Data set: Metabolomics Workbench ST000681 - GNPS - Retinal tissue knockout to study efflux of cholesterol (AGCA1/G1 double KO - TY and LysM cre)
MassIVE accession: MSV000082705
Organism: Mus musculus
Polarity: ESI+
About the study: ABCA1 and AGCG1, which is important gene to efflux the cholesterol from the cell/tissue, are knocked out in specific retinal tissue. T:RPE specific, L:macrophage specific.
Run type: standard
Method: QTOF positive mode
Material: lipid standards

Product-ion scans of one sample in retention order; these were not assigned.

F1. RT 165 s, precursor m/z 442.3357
59.0506 (33), 149.0222 (91), 167.0325 (16), 175.1330 (31), 195.1210 (63), 250.1779 (23), 279.1570 (25), 391.2858 (74), 391.3425 (48), 407.2559 (16), 408.3010 (14), 408.3722 (28), 425.3122 (100), 442.3370 (80)

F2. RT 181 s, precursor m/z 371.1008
59.0619 (100), 266.9880 (6), 268.9789 (10), 285.0097 (22), 299.0680 (4), 355.0732 (24), 371.1013 (16)

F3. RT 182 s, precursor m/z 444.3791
59.0625 (81), 371.2037 (11), 444.3785 (100)

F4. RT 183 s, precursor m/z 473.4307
88.1126 (16), 444.3797 (100), 473.4314 (13)

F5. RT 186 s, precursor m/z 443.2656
309.2092 (7), 327.2210 (67), 341.2363 (3), 345.2312 (30), 383.2484 (12), 401.2612 (3), 426.3166 (13), 443.2673 (100)

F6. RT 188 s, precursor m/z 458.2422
253.2531 (20), 271.2637 (6), 327.2903 (100), 345.3008 (43), 362.3289 (6), 458.2436 (9)

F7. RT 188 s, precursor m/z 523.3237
205.9970 (5), 253.2549 (6), 327.2903 (55), 342.1943 (8), 345.3009 (23), 360.2096 (3), 362.3250 (5), 398.2250 (3), 440.2415 (5), 441.3076 (2), 458.2454 (25), 458.3444 (9), 463.3027 (14), 523.3276 (100)

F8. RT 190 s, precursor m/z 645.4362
301.1406 (100), 367.2815 (34), 369.2878 (26), 645.4386 (17)

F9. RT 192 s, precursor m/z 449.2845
59.0622 (100), 104.9922 (4), 271.1520 (27), 271.2678 (7), 315.2290 (5), 367.2828 (86), 389.2643 (18), 449.2841 (27)

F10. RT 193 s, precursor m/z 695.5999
315.2257 (5), 351.3088 (100), 367.2818 (61), 389.2642 (13), 449.2853 (18), 449.3375 (51), 580.5404 (81), 695.6010 (29)

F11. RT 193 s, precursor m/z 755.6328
59.0625 (4), 351.3091 (79), 367.2844 (15), 449.2875 (10), 449.3373 (15), 580.5408 (100), 695.3879 (10), 695.4579 (6), 695.4999 (6), 695.5452 (15), 695.5961 (26), 755.6326 (21)

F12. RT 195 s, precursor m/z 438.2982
112.9995 (4), 169.0256 (42), 301.1398 (5), 391.2824 (6), 413.2673 (100), 421.2739 (31), 421.3222 (5), 438.3023 (8)

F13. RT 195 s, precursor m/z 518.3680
159.0663 (49), 169.0262 (51), 239.1502 (6), 381.3014 (40), 391.2887 (8), 413.2681 (100), 421.2737 (59), 421.3337 (6), 438.3025 (17), 438.3724 (7), 441.3216 (18), 483.3721 (5), 501.3380 (6), 518.3713 (34)

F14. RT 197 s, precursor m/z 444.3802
59.0623 (84), 444.3789 (100)

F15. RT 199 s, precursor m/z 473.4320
88.1121 (11), 444.2597 (9), 444.3796 (100), 473.4285 (12)

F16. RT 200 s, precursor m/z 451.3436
59.0621 (85), 60.0645 (16), 60.0824 (7), 139.1259 (3), 149.0232 (5), 173.0764 (10), 301.1481 (6), 374.1444 (4), 392.2868 (5), 410.2728 (3), 433.3448 (4), 451.3417 (100)

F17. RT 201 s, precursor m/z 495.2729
301.1427 (5), 413.2659 (100), 451.2213 (5), 451.2696 (4), 451.3504 (25)

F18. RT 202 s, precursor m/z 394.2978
133.0850 (3), 149.0233 (14), 150.0250 (17), 151.0274 (22), 152.0295 (6), 167.0296 (2), 168.0368 (2), 169.0379 (3), 177.1137 (1), 195.1231 (16), 282.1690 (2), 377.3059 (2), 377.3267 (10), 394.3003 (100)

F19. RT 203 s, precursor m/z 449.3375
59.0627 (100), 394.3002 (18), 449.3364 (78)

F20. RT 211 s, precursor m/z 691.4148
301.1408 (33), 413.2663 (100), 478.3908 (10), 691.4186 (25)

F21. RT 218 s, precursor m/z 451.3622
59.0619 (49), 60.0647 (9), 60.0843 (4), 301.1387 (5), 313.2021 (12), 341.3048 (14), 342.0965 (15), 359.1644 (7), 359.2014 (100), 359.3724 (67)

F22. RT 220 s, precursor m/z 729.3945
165.0894 (11), 191.1053 (27), 207.1009 (5), 209.1183 (4), 211.0955 (7), 235.0966 (11), 253.1059 (15), 271.1154 (36), 451.3573 (5), 505.3886 (4), 523.4000 (73), 540.3573 (7), 540.4225 (100), 729.3913 (34)

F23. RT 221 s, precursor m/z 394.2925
133.0856 (8), 149.0224 (43), 150.0262 (52), 151.0275 (61), 152.0310 (27), 167.0349 (5), 168.0364 (5), 169.0390 (10), 170.0402 (5), 195.1221 (40), 281.1558 (5), 282.1675 (7), 377.3264 (29), 394.2982 (100)

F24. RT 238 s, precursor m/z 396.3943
59.0620 (40), 101.0601 (8), 303.3044 (7), 321.3162 (13), 338.2177 (8), 338.3409 (100), 351.2356 (6), 379.2305 (7), 396.3935 (16)

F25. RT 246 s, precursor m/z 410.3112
132.1384 (10), 149.0229 (17), 150.0272 (17), 151.0285 (9), 295.1978 (8), 312.1644 (5), 312.3272 (100), 393.2888 (13)

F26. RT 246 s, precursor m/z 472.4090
59.0624 (9), 149.0240 (11), 150.0275 (8), 151.0276 (5), 312.3280 (35), 393.2927 (24), 410.2776 (100), 410.3667 (8), 413.2676 (31), 414.2677 (6), 437.3618 (5), 455.3190 (4), 455.3866 (5), 472.4120 (15)

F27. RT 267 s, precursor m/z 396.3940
59.0624 (100), 101.0593 (9), 217.1420 (4), 351.2368 (5), 379.2332 (9), 396.3948 (30)

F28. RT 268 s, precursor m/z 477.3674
59.0625 (19), 351.2379 (8), 379.2328 (8), 396.2593 (100), 396.3963 (48), 436.3028 (6), 460.2872 (6), 477.3717 (33)

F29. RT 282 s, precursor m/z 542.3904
101.0602 (2), 175.1314 (1), 217.1416 (2), 233.1737 (1), 243.0186 (2), 261.0255 (3), 271.0471 (2), 277.0239 (2), 289.0591 (2), 495.3100 (2), 507.3355 (12), 525.3636 (22), 542.3853 (100)

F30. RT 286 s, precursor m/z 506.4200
88.1123 (28), 149.0216 (76), 167.0338 (5), 275.1638 (18), 293.1747 (19), 419.3165 (100), 506.4211 (26)

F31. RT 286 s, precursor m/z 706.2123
357.0683 (28), 358.0671 (13), 359.0660 (11), 361.0248 (11), 373.0971 (33), 374.1009 (16), 375.0989 (20), 419.3146 (30), 431.0875 (15), 433.0821 (14), 447.1194 (14), 449.1133 (14), 506.4208 (16), 706.2110 (100)

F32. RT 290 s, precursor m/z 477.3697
59.0623 (53), 442.3189 (3), 460.2807 (3), 460.3077 (3), 477.3689 (100)

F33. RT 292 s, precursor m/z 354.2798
59.0513 (16), 87.0445 (9), 175.1317 (15), 203.1274 (8), 309.2268 (22), 337.2222 (100)

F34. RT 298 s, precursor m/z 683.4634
59.0624 (6), 191.1071 (8), 206.1151 (4), 208.1326 (5), 252.1217 (11), 413.2615 (3), 522.4155 (72), 539.3061 (3), 539.4457 (23), 683.4637 (100)

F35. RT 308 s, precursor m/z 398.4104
59.0622 (100), 131.0687 (9), 175.1320 (15), 189.1120 (5), 233.1732 (12), 321.2256 (20), 339.2419 (5), 340.3542 (16), 353.3597 (5), 363.2494 (7), 363.3749 (5), 381.2468 (44), 381.3708 (17), 398.4083 (53)

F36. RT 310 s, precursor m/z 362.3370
147.1145 (2), 151.1095 (2), 163.0754 (3), 164.0789 (3), 217.1478 (3), 271.2308 (3), 277.2159 (9), 279.1898 (3), 295.2285 (10), 302.1443 (3), 309.2423 (11), 327.2527 (19), 345.2617 (23), 362.3408 (100)

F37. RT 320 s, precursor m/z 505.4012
59.0631 (16), 149.0208 (17), 307.1882 (5), 447.2404 (11), 447.2897 (100), 447.3422 (46)

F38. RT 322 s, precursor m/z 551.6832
59.0623 (100), 177.1249 (5), 178.1229 (5), 220.1354 (7), 234.1850 (47), 276.1391 (16), 276.1974 (41), 492.5979 (4)

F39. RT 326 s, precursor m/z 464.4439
74.0973 (100), 121.0974 (12), 139.1102 (16), 149.0237 (20), 203.1271 (62), 264.2682 (37), 282.2779 (8), 315.2578 (11), 410.2900 (14), 427.2498 (13), 427.2761 (22), 427.3374 (6), 427.3820 (57), 464.4385 (65)

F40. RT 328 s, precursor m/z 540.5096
59.0620 (7), 165.0889 (4), 191.1065 (4), 463.3693 (8), 463.3985 (4), 464.4449 (6), 498.3254 (6), 498.4126 (4), 503.3728 (30), 504.3768 (17), 504.4395 (100), 523.4051 (9), 540.5102 (6)

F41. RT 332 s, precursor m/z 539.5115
59.0629 (50), 88.1126 (13), 149.0980 (7), 182.1166 (36), 191.1150 (6), 239.1580 (7), 452.3343 (7), 452.4106 (100), 514.2883 (9), 514.3413 (11), 514.3828 (10), 514.4146 (7), 514.4775 (10), 522.4254 (14)

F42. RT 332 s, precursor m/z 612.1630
182.1172 (18), 297.0833 (12), 299.0595 (16), 355.0685 (18), 452.4081 (100), 514.3497 (22), 514.3893 (12), 514.4282 (11), 522.4200 (29), 539.3554 (9), 539.4396 (69), 539.4932 (15), 539.5203 (21), 612.1615 (24)

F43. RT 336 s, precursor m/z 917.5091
286.9902 (5), 895.5314 (17), 911.4986 (67), 917.5140 (100)

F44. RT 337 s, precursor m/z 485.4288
59.0621 (100), 468.3266 (21), 485.4259 (52)

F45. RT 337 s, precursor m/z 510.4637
59.0620 (51), 184.0715 (9), 301.1378 (9), 452.4258 (5), 468.3247 (12), 469.3284 (16), 485.1953 (12), 485.2555 (10), 485.2934 (13), 485.3444 (37), 485.3720 (11), 485.4320 (100), 493.4136 (12), 510.4652 (77)

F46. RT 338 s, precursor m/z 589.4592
59.0617 (28), 184.0717 (6), 250.1796 (6), 485.3100 (11), 485.3490 (11), 485.3790 (5), 485.4190 (9), 485.4402 (16), 510.2965 (7), 510.3410 (13), 510.3628 (13), 510.4658 (63), 510.5036 (10), 589.4621 (100)

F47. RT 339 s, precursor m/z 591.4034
59.0611 (6), 250.1703 (4), 485.3549 (7), 485.4233 (11), 510.3454 (9), 510.3707 (7), 510.4612 (13), 533.3458 (7), 574.3918 (4), 589.3096 (6), 589.3616 (5), 589.3975 (11), 589.4622 (100), 591.3997 (22)

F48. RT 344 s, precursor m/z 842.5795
219.1746 (15), 580.5417 (11), 581.5439 (7), 582.5461 (17), 699.5661 (5), 699.6008 (4), 717.5909 (100), 801.5539 (50), 842.5878 (34)

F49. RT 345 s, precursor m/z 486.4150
57.0718 (9), 59.0620 (10), 71.0867 (8), 85.1015 (6), 88.1116 (4), 169.1927 (6), 183.2131 (8), 197.2283 (5), 199.0983 (26), 253.2893 (58), 353.3084 (33), 467.8946 (4), 469.3914 (100), 486.4204 (93)

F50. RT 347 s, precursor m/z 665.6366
59.0622 (13), 210.1871 (2), 227.2104 (4), 547.5237 (34), 648.5618 (4), 665.6317 (100)

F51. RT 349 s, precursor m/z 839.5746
579.5365 (100), 666.4875 (4), 725.5600 (19), 822.5555 (11), 839.5797 (17)

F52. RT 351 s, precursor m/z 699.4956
414.3303 (1), 421.3200 (1), 548.3994 (2), 579.5352 (15), 601.5176 (19), 682.4722 (4), 699.4937 (100)

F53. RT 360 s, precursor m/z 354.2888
59.0513 (17), 87.0446 (8), 117.0911 (5), 175.1320 (14), 203.1270 (8), 309.2276 (18), 319.2106 (5), 337.2224 (100)

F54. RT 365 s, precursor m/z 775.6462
184.0727 (23), 717.5883 (100), 739.5729 (6), 775.6425 (16)

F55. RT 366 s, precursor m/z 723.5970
510.5224 (1), 540.5339 (11), 664.5267 (26), 723.5976 (100)

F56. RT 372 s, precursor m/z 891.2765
59.0631 (6), 299.0631 (3), 355.0694 (12), 359.0298 (3), 371.1026 (11), 429.0897 (5), 445.1210 (8), 815.2175 (9), 850.2530 (66), 891.2787 (100)

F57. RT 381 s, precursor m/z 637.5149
59.0627 (100), 153.0664 (20), 174.9927 (24), 233.0383 (14), 251.0011 (23), 251.0471 (17), 310.2371 (39), 327.0674 (20), 327.0841 (54), 327.1947 (16), 327.2887 (89), 577.5475 (13), 580.9308 (13), 637.5204 (93)

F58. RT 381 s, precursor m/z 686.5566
149.0220 (50), 167.0327 (12), 185.0809 (4), 205.0852 (11), 279.1578 (43), 327.0782 (6), 327.2888 (6), 391.2842 (100), 413.2873 (6), 427.3070 (4), 441.3151 (8), 523.4722 (26), 637.5148 (9), 686.5569 (34)

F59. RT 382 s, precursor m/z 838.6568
784.5872 (31), 789.5013 (100), 838.6508 (20)

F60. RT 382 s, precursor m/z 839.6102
579.5337 (30), 784.5872 (33), 789.5018 (100)
